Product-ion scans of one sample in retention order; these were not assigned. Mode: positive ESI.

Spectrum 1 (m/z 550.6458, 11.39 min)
(209.0773) 1.000
(349.1735) 0.820
(463.2734) 0.790
(193.0870) 0.770
(548.6080) 0.750
(481.2573) 0.690
(299.3419) 0.660
(275.1234) 0.650
(249.1085) 0.610
(324.1488) 0.570

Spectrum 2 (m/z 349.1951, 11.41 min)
(347.1604) 1.000
(293.1362) 0.907
(291.1284) 0.543
(347.1263) 0.531
(275.1254) 0.463
(217.0378) 0.401
(139.1062) 0.358

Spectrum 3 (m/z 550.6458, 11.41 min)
(481.2605) 1.000
(317.1736) 0.675
(547.3696) 0.513
(235.1294) 0.457
(307.2238) 0.442
(298.3539) 0.426
(132.9880) 0.365
(195.0990) 0.355
(547.3380) 0.330
(307.1537) 0.304
(485.1210) 0.304
(343.2207) 0.294

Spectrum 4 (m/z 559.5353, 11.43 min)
(293.1344) 1.000
(309.1547) 0.920
(389.1309) 0.894
(557.2405) 0.880
(307.1544) 0.853
(335.1443) 0.773
(282.3119) 0.760

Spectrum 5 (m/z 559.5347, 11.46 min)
(222.9800) 1.000
(123.0405) 0.911
(179.0652) 0.832
(195.0983) 0.802
(90.9717) 0.723
(226.9502) 0.723
(251.1301) 0.723
(557.5024) 0.723
(417.7162) 0.633
(223.0969) 0.623
(177.1327) 0.584
(253.1347) 0.574

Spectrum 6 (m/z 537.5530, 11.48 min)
(282.2782) 1.000
(283.2818) 0.243
(299.3026) 0.168
(281.2949) 0.157
(300.3082) 0.042
(254.2512) 0.025
(284.2829) 0.021
(237.1073) 0.016
(310.3076) 0.015
(534.5828) 0.012
(393.1858) 0.011
(291.1213) 0.011
(251.1294) 0.010
(271.2758) 0.010
(123.0410) 0.010

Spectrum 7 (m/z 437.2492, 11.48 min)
(435.2139) 1.000
(263.1250) 0.261
(123.0829) 0.257
(221.1119) 0.241
(195.0962) 0.238
(153.0493) 0.212
(306.1586) 0.206
(267.1168) 0.203
(265.1203) 0.196
(132.9839) 0.193
(165.0845) 0.193

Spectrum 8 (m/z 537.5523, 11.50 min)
(282.2780) 1.000
(283.2819) 0.210
(281.2948) 0.122
(299.3042) 0.118
(284.3315) 0.030
(537.5467) 0.018
(300.3047) 0.017
(481.2547) 0.016
(535.2838) 0.012
(251.1293) 0.012
(237.1070) 0.011
(209.0796) 0.011

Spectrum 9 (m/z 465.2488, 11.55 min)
(462.2299) 1.000
(463.2168) 0.647
(293.1362) 0.335
(463.2579) 0.315
(251.0905) 0.258
(237.1069) 0.235
(363.1864) 0.218
(351.1819) 0.203
(295.1509) 0.192
(389.2041) 0.183
(335.1883) 0.180
(321.1634) 0.178
(279.1252) 0.169
(335.1607) 0.163

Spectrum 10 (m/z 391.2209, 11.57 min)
(389.2472) 1.000
(389.1881) 0.966
(156.9919) 0.627
(119.0839) 0.593
(213.0139) 0.568
(177.0132) 0.551
(237.1119) 0.500
(123.0457) 0.491
(305.0901) 0.483

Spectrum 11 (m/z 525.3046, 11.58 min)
(523.2621) 1.000
(522.5884) 0.703
(523.6048) 0.186
(193.0862) 0.182
(237.1047) 0.165
(341.1563) 0.165
(233.0735) 0.145
(269.0976) 0.127
(465.2124) 0.123
(337.1542) 0.114
(307.1553) 0.111
(523.3303) 0.109
(90.9769) 0.107
(195.0205) 0.102
(295.1078) 0.102

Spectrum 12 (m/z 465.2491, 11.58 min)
(463.2236) 1.000
(462.2162) 0.887
(179.0671) 0.431
(295.1554) 0.385
(195.0990) 0.347
(407.2385) 0.335
(209.0783) 0.318
(277.1481) 0.318
(189.0878) 0.310
(123.1169) 0.264
(275.1285) 0.264
(279.1543) 0.259
(321.1281) 0.259
(419.2239) 0.247
(401.2959) 0.243
(293.1343) 0.239

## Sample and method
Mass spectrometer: maXis
Run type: blank
Title: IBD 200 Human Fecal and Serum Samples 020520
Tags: human, fecal, IBD
